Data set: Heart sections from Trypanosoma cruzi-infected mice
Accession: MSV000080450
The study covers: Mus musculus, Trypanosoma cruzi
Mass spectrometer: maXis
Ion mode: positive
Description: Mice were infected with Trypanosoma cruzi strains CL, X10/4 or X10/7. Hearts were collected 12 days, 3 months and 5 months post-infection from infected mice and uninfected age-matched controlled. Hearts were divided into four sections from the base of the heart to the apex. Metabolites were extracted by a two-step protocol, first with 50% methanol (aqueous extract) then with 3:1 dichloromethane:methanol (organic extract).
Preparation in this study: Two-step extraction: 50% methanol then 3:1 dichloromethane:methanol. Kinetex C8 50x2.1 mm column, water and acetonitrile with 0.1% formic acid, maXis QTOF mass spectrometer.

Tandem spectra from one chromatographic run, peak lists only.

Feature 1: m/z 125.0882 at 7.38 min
81.0507 9
83.0628 100
84.0479 7
88.0823 4
95.0505 4
97.0806 3
105.9581 5
107.0625 12
108.0577 3
110.0848 4
110.9545 3
116.9738 7

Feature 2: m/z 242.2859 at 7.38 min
83.0849 9
91.0570 9
94.9531 8
95.0174 6
95.0878 8
107.0791 12
109.0669 7
113.0204 15
121.1008 7
123.0346 8
129.0507 35
130.0482 12
135.0985 8
145.0476 7
168.0617 8
181.0890 9
212.1422 8
242.2876 100

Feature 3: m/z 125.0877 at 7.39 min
79.0542 7
81.0684 3
83.0614 100
84.0558 16
84.0760 7
96.0572 4
97.0794 4
101.9502 3
107.0643 17
116.9746 4
121.9650 6
123.0596 8
125.0856 94

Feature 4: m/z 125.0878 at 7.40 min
79.0581 5
80.0510 14
82.9001 6
83.0626 94
83.9796 5
84.0557 33
85.0507 3
96.0447 3
98.0946 4
101.9391 3
107.0613 29
111.0364 7
116.9723 5
119.9590 4
125.0885 100

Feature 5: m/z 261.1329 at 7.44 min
84.0829 8
91.0518 8
133.0865 6
133.1052 7
138.1091 11
174.0885 4
175.1247 8
218.1190 7
228.8993 7
233.8973 9
246.9056 18
256.7244 3
261.1328 100

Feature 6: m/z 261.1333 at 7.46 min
74.9399 11
137.1105 14
138.1031 9
146.0730 5
177.0795 15
187.1253 9
192.0480 6
245.1548 7
259.1703 11
261.1318 100

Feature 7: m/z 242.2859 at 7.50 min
77.0073 6
93.0718 5
107.0646 6
113.0201 6
116.0530 8
129.0494 31
134.0773 4
143.0939 8
145.0436 4
146.0579 5
159.0882 5
162.1024 6
171.1219 6
172.1151 5
202.0584 5
207.1446 4
228.0649 5
242.2877 100

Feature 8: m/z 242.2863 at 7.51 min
84.0267 5
85.1002 7
92.9500 4
107.0910 4
112.0451 6
115.0137 4
120.0599 5
129.0498 23
130.0536 4
132.0139 4
134.0725 6
145.0417 15
168.0596 4
170.1041 7
171.0768 6
213.1101 6
223.1112 6
242.2884 100

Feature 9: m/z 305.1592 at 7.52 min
91.0563 14
95.0925 17
133.0658 31
134.9993 15
145.1044 20
149.0278 14
161.1344 22
188.0414 16
193.0976 11
264.1378 13
303.0969 12
303.1455 19
305.1570 100

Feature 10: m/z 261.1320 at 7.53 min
74.9376 14
81.0160 7
92.9517 7
94.9461 7
117.0705 10
123.0804 8
133.9742 10
135.0798 10
146.9444 11
218.1085 8
226.1871 8
226.8956 8
228.8942 9
230.8845 11
236.0751 9
238.8815 10
243.1932 12
261.1328 100

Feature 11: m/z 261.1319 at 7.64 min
79.0572 7
83.0566 9
105.0687 7
115.9649 6
116.9741 9
133.1021 7
138.0997 9
153.0765 10
175.1039 7
189.1265 8
218.0913 5
218.1545 9
246.9048 7
259.2993 9
261.1323 100

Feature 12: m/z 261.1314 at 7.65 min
97.0643 8
97.0780 9
110.9630 12
110.9777 12
134.9866 12
136.0838 11
142.0671 12
146.1075 10
147.0838 9
149.0892 10
161.0920 10
162.1026 10
191.1487 11
192.8711 8
220.1295 8
228.8946 24
246.9147 16
261.1306 100

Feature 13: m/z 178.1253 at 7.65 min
91.0570 100
92.0579 13
108.0699 17
117.0556 10
119.0488 55
122.0779 26
122.1004 15
123.0937 16
130.0581 12
130.9187 13
135.0909 9
136.0529 5
148.0913 12
150.0985 11
153.9396 6
163.1399 12
164.0455 9
178.1228 19

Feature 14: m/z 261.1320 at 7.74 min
91.0568 9
92.9522 8
98.0478 8
107.0514 13
117.9871 13
129.0727 7
144.0916 7
147.1060 10
148.0793 7
161.0958 8
171.1094 8
177.0822 11
190.1192 8
220.1124 6
228.8925 7
238.8772 6
257.8876 11
261.1352 100

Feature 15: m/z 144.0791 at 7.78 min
84.0891 13
86.0634 8
94.9457 6
98.9529 5
101.0756 8
112.9541 3
116.9714 13
120.9882 6
121.9674 100
144.0816 8

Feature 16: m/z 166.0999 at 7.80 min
82.0512 4
83.0641 8
84.0659 4
95.0848 9
96.0624 3
107.0592 4
109.0781 3
120.0819 4
121.0885 3
122.0856 6
123.0798 4
124.0884 100
125.0756 9
125.0899 10
126.0617 7
148.0884 6
149.0692 4
166.0980 13

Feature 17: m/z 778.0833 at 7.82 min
183.9579 7
234.9682 5
236.9665 6
243.9406 16
244.9240 11
299.0595 6
315.9413 6
317.9413 12
429.9543 13
449.9617 9
521.9702 5
541.9633 7
561.9752 7
581.9789 5
693.9930 100
694.9960 21
736.0463 10
778.0814 7

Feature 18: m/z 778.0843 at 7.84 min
87.0465 10
109.1019 14
241.9515 6
243.9424 20
297.9435 8
299.0653 10
315.9418 7
317.9370 11
357.9522 6
409.9444 8
429.9554 6
449.9549 8
561.9753 12
579.9784 7
693.9907 100
694.9937 18
736.0357 7
778.0781 11

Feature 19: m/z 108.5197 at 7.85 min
74.9416 94
92.0508 36
97.0112 100
106.0180 80

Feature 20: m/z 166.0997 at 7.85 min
83.0629 29
84.0467 7
84.0620 9
85.0488 8
95.0630 17
107.0587 14
109.0687 7
120.0831 6
123.0789 7
124.0877 100
124.1166 6
125.0841 31
125.8843 4
138.1325 10
148.0908 11
149.0246 6
149.0714 6
150.0703 7

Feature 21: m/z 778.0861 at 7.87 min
95.0885 8
121.1038 8
184.0768 7
234.9649 7
243.9399 11
245.9376 7
285.0157 6
315.9399 7
429.9591 10
449.9590 8
521.9617 6
541.9620 7
561.9730 15
693.9954 100
695.0004 10
736.0362 6
774.6408 5
778.0795 5

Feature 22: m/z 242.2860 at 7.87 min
86.1067 4
87.0911 4
110.9627 4
111.0438 3
113.0210 9
114.0208 3
120.0294 4
129.0509 20
129.1169 3
131.0912 4
146.0528 5
161.1033 4
168.0569 6
207.1440 4
222.1550 5
225.1074 3
235.9503 5
242.2874 100

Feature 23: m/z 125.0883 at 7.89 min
80.0473 4
82.0562 5
83.0621 100
84.0422 4
84.0587 24
93.0603 4
94.0689 4
96.0720 4
97.0689 4
101.9534 4
102.9475 4
107.0653 16
110.0866 4
116.9742 4
125.0865 41

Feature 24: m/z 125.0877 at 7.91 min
82.0686 3
83.0129 3
83.0625 100
84.0596 25
85.0548 4
95.0836 3
96.0464 3
100.9496 3
102.9511 3
107.0629 18
108.0564 3
116.9734 4
125.0872 43

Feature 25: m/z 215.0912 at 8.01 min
86.0641 13
106.0742 25
107.0638 14
109.1018 18
130.0946 22
160.1234 27
161.1079 20
174.1061 19
175.0995 19
176.1174 17
200.0544 27
200.0907 7
215.0930 100

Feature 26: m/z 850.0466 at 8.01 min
175.1337 5
184.0723 7
245.9417 10
247.9355 5
264.9696 5
287.9960 6
299.9294 4
357.9516 4
391.9317 5
411.9460 4
431.9495 6
523.9634 5
563.9677 7
583.9749 8
675.9869 10
808.0025 100
809.0090 20
810.0024 9

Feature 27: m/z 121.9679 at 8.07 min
80.0518 69
83.0703 13
95.0622 27
98.9530 31
108.0484 33
121.9693 100

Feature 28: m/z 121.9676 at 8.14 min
77.0423 26
78.0372 47
80.0527 100
81.0461 75
81.0734 29
82.0657 78
83.0632 38
94.0668 71
103.0936 43
106.0729 40
121.9687 92

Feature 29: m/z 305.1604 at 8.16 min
80.9487 26
91.0572 30
95.0622 38
113.0618 20
159.0840 13
190.0920 33
201.0925 37
220.0664 40
231.0866 40
257.1024 28
262.1758 27
303.1061 62
303.1429 100
303.2696 26

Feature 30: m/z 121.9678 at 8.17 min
78.0356 51
79.0562 74
80.0496 64
81.0462 10
83.0650 23
95.0534 37
98.9488 21
99.0076 42
106.0679 26
106.9516 21
107.0149 43
121.9658 100

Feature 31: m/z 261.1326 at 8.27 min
77.0068 9
79.0549 15
92.9492 8
97.0310 9
105.0723 10
122.0775 10
124.0643 9
134.0316 8
137.0712 8
161.0663 14
175.0913 10
178.1264 11
189.1236 13
220.8729 12
241.1736 8
245.1568 8
259.1169 13
261.1330 100

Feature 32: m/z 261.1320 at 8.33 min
74.9383 14
97.0134 11
110.9629 11
117.0186 10
121.1025 12
135.0912 7
140.0852 14
201.0675 13
208.0547 8
228.8947 17
237.8753 7
238.8763 8
259.1271 8
261.1327 100

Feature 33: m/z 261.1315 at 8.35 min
76.9333 9
82.0669 8
92.9499 18
107.0515 8
138.1291 9
169.0632 10
189.1145 9
191.0901 12
203.8918 10
204.1826 14
210.8875 14
219.1620 20
228.8925 25
234.9014 9
240.0831 10
259.1155 8
259.2218 10
261.1322 100

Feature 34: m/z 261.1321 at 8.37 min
96.0901 9
149.0941 10
158.1047 12
161.0990 7
174.0956 10
202.1422 6
214.1209 12
228.8963 5
230.1281 6
233.8970 9
256.8909 9
259.1184 5
261.1336 100

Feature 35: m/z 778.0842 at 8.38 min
87.0457 9
102.1283 4
151.0091 5
175.9913 5
214.1404 4
233.9820 7
235.9809 5
241.9484 5
243.9424 10
297.9354 6
315.9357 4
317.9381 9
409.9380 5
449.9569 11
693.9939 100
694.9899 13
736.0394 8
778.0920 7

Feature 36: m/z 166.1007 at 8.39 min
83.0619 32
84.0509 9
95.0503 8
96.0718 13
105.0553 3
109.0621 8
118.0318 8
119.9610 4
122.0708 8
124.0870 100
125.0888 27
130.0774 8
137.0956 16
140.9853 7
147.0917 5
148.0824 20
148.1609 3
166.0999 16

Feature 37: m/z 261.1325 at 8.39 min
93.0717 6
116.9703 10
124.0936 9
133.0984 7
134.0486 8
149.0688 10
150.0882 6
162.1376 6
165.1120 9
173.1075 7
178.1315 7
219.1013 6
228.8984 8
238.8792 7
251.9126 6
259.1190 27
261.1315 100

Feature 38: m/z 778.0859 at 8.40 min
87.0484 10
97.1026 6
184.0740 9
230.9260 6
243.9447 15
244.9241 9
245.9404 8
246.9197 7
315.9435 7
317.9399 7
337.9499 7
429.9491 13
449.9536 8
561.9740 10
579.9880 6
693.9927 100
695.0001 10
778.0872 10

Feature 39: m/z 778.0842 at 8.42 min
86.1006 6
87.0472 10
184.0764 6
210.9181 10
243.9419 19
244.9214 9
245.9423 13
297.9367 10
317.9444 6
429.9499 6
449.9604 13
541.9508 6
561.9727 19
603.4261 6
693.9958 100
695.0145 14
736.0334 7
778.0891 9

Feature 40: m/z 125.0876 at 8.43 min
78.0359 4
79.0557 4
80.0505 3
81.0515 2
83.0630 100
84.0492 12
96.0834 3
97.0800 5
100.9521 10
107.0405 4
107.0623 30
108.0641 5
109.0304 4
115.9662 4
116.9758 9
125.0879 72

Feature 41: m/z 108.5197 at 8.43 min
83.0618 100
92.0503 87

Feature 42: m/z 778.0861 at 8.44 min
87.0474 7
151.0079 8
228.9324 7
233.9857 15
243.9418 18
244.9254 6
246.9212 9
297.9353 8
315.9468 11
317.9391 10
337.9518 11
429.9478 9
449.9584 11
541.9645 9
561.9714 22
693.9872 100
694.9907 19
736.0421 7

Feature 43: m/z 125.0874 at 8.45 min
75.9459 2
80.0584 3
82.9383 2
83.0628 100
84.0467 16
84.0849 5
107.0611 18
108.0524 3
112.0164 4
113.9697 2
116.9727 6
125.0866 39

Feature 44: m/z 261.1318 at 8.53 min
99.0556 7
104.0507 7
115.9653 8
116.9659 7
125.9607 10
131.0620 12
136.0935 8
137.0811 7
138.1035 11
155.0533 10
159.0771 11
178.1010 7
186.0981 9
231.8771 7
233.8993 11
244.9165 7
259.1785 10
261.1330 100

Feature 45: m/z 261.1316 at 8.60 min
91.0533 12
94.0556 8
109.0758 12
113.0354 13
134.1014 12
137.0847 11
146.0956 8
149.0746 10
155.0441 11
160.1048 11
170.0405 15
177.1127 12
179.1441 16
192.1228 11
243.0991 13
245.1491 8
259.1089 9
261.1341 100

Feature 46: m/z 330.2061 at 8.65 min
80.0526 14
82.0676 17
83.0624 44
88.0772 16
105.0579 15
107.0606 21
124.0910 100
148.0855 19
152.0940 16
165.1198 47
172.0895 23
179.1122 19
207.1287 47
227.1268 16
232.1673 21
242.8771 23
283.1452 20
302.2068 19

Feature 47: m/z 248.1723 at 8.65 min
83.0613 8
84.0456 3
106.0677 2
107.0593 9
124.0882 100
125.0859 3
148.0893 18
165.1153 11
166.1184 4
191.1149 3
205.0580 4
205.0992 2
206.1395 5
215.1202 3
235.1380 2

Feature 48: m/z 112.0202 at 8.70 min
88.0075 14
94.0678 2
96.0713 2
97.0117 88
98.0095 27
99.0079 4
102.9567 7
106.0167 100
106.0749 2
107.0154 46
107.0860 2
108.0161 5
109.9654 3
110.1349 3

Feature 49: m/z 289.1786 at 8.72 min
103.0546 13
107.0746 17
124.0890 100
145.0760 13
148.0888 33
149.0820 12
149.0998 18
159.1032 14
162.1311 13
165.1170 26
166.0963 19
238.0765 12
246.1600 10

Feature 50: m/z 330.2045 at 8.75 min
83.0612 33
84.0387 6
107.0619 12
121.0678 6
124.0894 100
125.0706 12
125.0927 21
148.0879 83
149.0935 8
151.1100 8
165.1143 57
166.1173 13
167.1111 6
172.0874 9
189.1204 11
207.1283 42
208.1347 14
230.1433 33

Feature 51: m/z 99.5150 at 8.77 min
74.9401 44
88.0076 100
94.9437 33
97.0119 95
97.1194 28
98.0068 27

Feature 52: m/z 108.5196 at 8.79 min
97.0108 35
98.0119 19
102.9577 7
106.0161 100
107.0154 34

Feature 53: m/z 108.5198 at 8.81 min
76.9341 5
84.0063 15
87.0056 4
88.0083 18
91.9657 6
92.9502 22
97.0111 32
98.0107 22
106.0163 100
107.0159 10

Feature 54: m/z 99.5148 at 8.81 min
74.9395 20
75.9253 4
76.9361 6
77.9421 7
83.0867 6
88.0073 39
92.9477 25
93.9580 8
97.0128 100
98.0115 13

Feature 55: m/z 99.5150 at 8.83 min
74.9397 15
86.0038 3
87.0033 3
88.0066 16
89.0020 5
90.9467 3
92.9507 23
93.9583 4
95.0078 4
97.0119 100
98.0104 22

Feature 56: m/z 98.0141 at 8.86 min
74.9394 49
84.0062 34
84.9488 15
88.0090 100
92.9473 76
96.0158 43

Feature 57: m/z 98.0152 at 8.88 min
74.9390 14
83.0066 10
84.0052 100
84.9453 8
88.0055 17
92.9489 8
93.0099 37

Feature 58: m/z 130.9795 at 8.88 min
85.0081 25
88.0018 9
89.9104 27
97.0131 100
104.9585 7
106.0180 98
115.0214 10
115.9668 38
116.9738 18
117.9367 11
117.9755 13
118.9685 7
119.9755 12
120.9655 8
121.9704 8
126.9735 12

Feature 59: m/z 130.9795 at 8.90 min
88.0079 10
89.9087 23
90.9486 12
91.0542 11
94.0133 23
95.9571 8
97.0103 25
98.0137 11
103.0184 13
106.0169 100
108.9615 12
115.0447 9
115.9633 9
116.9737 74
117.9613 12
118.9710 16
119.9604 11
126.9737 11

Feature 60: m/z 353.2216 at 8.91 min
102.9713 11
123.0844 10
124.0873 17
125.0022 12
129.0728 13
136.0785 11
136.9350 10
148.0885 100
149.0925 28
150.0951 12
168.0604 12
175.9169 10
186.0315 12
210.9688 10
230.1400 58
230.1862 11
231.1419 14
316.2176 11

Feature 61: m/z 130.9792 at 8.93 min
83.0526 11
88.0070 12
90.9537 14
94.0136 15
97.0087 46
98.9527 15
102.9580 11
103.0186 11
106.0165 100
106.0653 15
106.0802 12
107.0163 20
110.9606 10
115.0618 10
115.9667 45
116.9743 19
117.9601 11
118.9660 17

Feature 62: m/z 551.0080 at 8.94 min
74.9388 40
86.0990 82
91.0557 25
92.9470 46
95.0124 49
110.0719 59
110.9614 38
111.0727 28
115.9666 100
133.9742 48
134.9827 24
151.9826 38
184.0711 33
194.0179 24
247.9317 40
264.9497 26
266.9283 25
528.0005 34

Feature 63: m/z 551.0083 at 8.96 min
86.0992 38
90.9514 37
92.9506 26
95.0111 24
95.0921 23
110.0740 47
112.0745 25
115.9637 27
120.0855 32
133.9748 100
135.9720 44
155.9873 23
185.1663 24
247.9366 43
250.9159 27
265.9511 24
527.9946 38
537.0025 37

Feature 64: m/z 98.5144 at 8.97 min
74.9404 11
74.9530 6
79.0008 7
82.0168 7
84.0048 19
87.0068 75
88.0052 7
88.9540 6
89.9516 7
90.9495 45
92.9484 16
93.0109 13
93.9507 6
95.0150 6
96.0122 100
97.0131 63

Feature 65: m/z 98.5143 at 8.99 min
75.9997 12
76.9358 8
78.0064 8
84.0048 32
86.0122 9
87.0063 100
87.1242 10
88.0056 13
88.0238 7
88.0709 8
88.9539 7
89.9512 11
90.9507 69
93.0111 41
95.0149 31
96.0125 97
97.0129 50

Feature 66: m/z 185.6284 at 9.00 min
83.0628 22
84.9607 12
98.0648 8
102.9721 8
104.9545 8
108.9651 10
116.9736 100
117.9806 70
118.9712 42
119.9783 17
120.9458 9
123.0825 10
124.0903 33
128.9673 9
143.9187 8
148.0913 23
165.1123 10
181.9533 10

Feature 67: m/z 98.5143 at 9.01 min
74.9994 5
80.0350 8
82.0690 8
84.0053 24
84.9495 6
85.0073 8
86.0076 6
87.0056 74
87.1042 6
88.0070 6
90.9500 55
96.0114 100
97.0142 18

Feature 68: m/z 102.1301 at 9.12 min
79.0210 100
88.0266 52
88.0428 34
97.0336 96
102.1296 26

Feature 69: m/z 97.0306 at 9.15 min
76.0114 34
78.0014 50
86.0082 67
86.9852 23
87.0952 18
88.9539 19
90.9496 90
95.0151 100

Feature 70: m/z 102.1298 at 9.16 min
77.0202 42
88.0238 91
97.0300 100
99.0130 60

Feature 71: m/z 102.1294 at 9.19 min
79.0212 32
88.0247 57
89.0431 22
97.0304 100
99.0079 20

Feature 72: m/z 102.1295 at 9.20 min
79.0553 17
88.0264 100
90.9483 17
91.0039 30
97.0295 69

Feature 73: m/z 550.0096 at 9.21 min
84.9608 30
90.9471 28
95.0110 54
115.9631 100
133.9735 97
151.9843 48
182.9820 34
245.9368 27
246.9282 44
247.9316 50
250.9146 26
255.9321 27
265.9443 29
268.1378 27
359.2492 31
364.3398 28
526.9982 53
543.9662 28

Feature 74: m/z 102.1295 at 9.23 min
79.0225 21
84.9627 19
86.0206 17
88.0257 100
90.9468 10
91.0042 20
92.9919 13
97.0316 29
99.9123 18
